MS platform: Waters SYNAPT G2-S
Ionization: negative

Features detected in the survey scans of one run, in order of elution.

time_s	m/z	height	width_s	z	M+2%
111	375.089	1.3e3	24	-	-
111	187.060	9.2e2	17	-	-
116	124.040	2.0e3	24	-	-
116	325.050	2.0e3	25	-	-
116	167.045	1.8e3	17	-	-
116	231.085	1.8e3	41	-	-
116	417.096	1.0e3	21	-	-
119	391.118	1.8e3	24	-	-
119	183.113	1.7e3	25	-	-
119	342.126	1.6e3	37	-	-
119	403.118	1.5e3	29	-	-
123	393.133	1.8e3	34	-	-
123	417.132	1.7e3	49	-	-
123	395.023	1.6e3	25	-	-
123	431.149	1.4e3	37	-	-
128	258.042	2.1e3	37	-	-
128	443.112	1.6e3	24	-	-
128	337.049	1.2e3	21	-	-
132	235.006	1.8e3	42	-	-
132	315.014	1.1e3	49	-	-
132	407.150	8.0e2	21	-	-
136	391.059	2.3e3	20	-	-
136	285.131	2.2e3	34	-	-
136	261.131	2.1e3	24	-	-
136	391.154	1.5e3	32	-	-
136	181.086	1.5e3	29	-	-
136	425.101	1.5e3	37	-	-
136	446.202	1.0e3	41	-	-
136	351.144	9.3e2	53	-	-
145	176.027	1.7e3	86	-	-
145	299.020	1.5e3	29	-	-
148	525.114	2.1e3	20	-	-
148	443.149	1.9e3	16	-	-
148	161.060	1.5e3	12	-	-
148	381.075	8.3e2	41	-	-
152	318.097	2.3e3	24	-	-
152	227.127	2.0e3	29	-	-
152	257.099	1.6e3	54	-	-
152	285.004	1.4e3	29	-	-
152	321.150	1.2e3	17	-	-
152	169.086	1.2e3	20	-	-
152	411.121	1.1e3	17	-	-
152	471.177	9.7e2	16	-	-
157	455.146	2.1e3	12	-	-
157	147.032	2.0e3	29	-	-
157	237.072	1.9e3	16	-	-
157	429.168	1.7e3	24	-	-
157	157.013	1.7e3	32	-	-
157	245.137	1.2e3	29	-	-
157	441.132	1.0e3	49	-	-
160	351.065	2.0e3	29	-	-
160	225.111	1.7e3	25	-	-
160	376.137	1.6e3	29	-	-
160	183.101	1.5e3	32	-	-
160	431.184	1.2e3	24	-	-
169	329.121	2.3e3	41	-	-
169	330.096	1.3e3	45	-	-
174	394.089	2.1e3	12	-	-
174	629.174	5.1e2	40	-	-
177	569.119	9.9e2	15	-	-
177	191.070	8.9e2	50	-	-
181	490.134	1.6e3	25	-	-
181	427.153	1.2e3	78	-	-
181	461.193	9.6e2	69	-	-
181	473.194	9.2e2	32	-	-
181	477.096	8.7e2	37	-	-
185	465.093	1.9e3	13	-	-
185	315.177	1.2e3	21	-	-
185	358.091	1.1e3	17	-	-
185	257.137	4.3e2	28	-	-
189	331.135	2.4e3	20	-	-
189	469.161	2.2e3	28	-	-
189	301.163	2.1e3	17	-	-
189	445.163	1.6e3	28	1	-
189	362.160	1.4e3	33	-	-
189	407.131	1.3e3	28	-	-
189	147.046	1.3e3	24	-	-
189	273.168	9.0e2	28	-	-
189	205.048	9.0e2	24	-	-
189	299.019	8.3e2	17	-	-
189	467.145	6.5e2	37	-	-
189	444.188	5.4e2	25	-	-
189	215.127	5.4e2	40	-	-
194	241.106	2.3e3	28	-	-
194	405.113	2.2e3	17	-	-
194	371.128	1.9e3	20	-	-
194	162.022	1.7e3	37	-	-
194	181.086	1.7e3	17	-	-
194	237.111	1.6e3	20	-	-
194	330.133	1.3e3	32	-	-
194	432.189	1.1e3	17	-	-
194	263.087	7.3e2	20	-	-
194	435.086	6.8e2	17	-	-
194	335.166	6.1e2	25	-	-
194	463.210	5.0e2	42	-	-
197	443.147	2.2e3	20	-	-
197	313.161	2.2e3	25	-	-
197	287.147	2.1e3	78	-	-
197	417.170	1.1e3	25	-	-
197	393.113	8.7e2	25	-	-
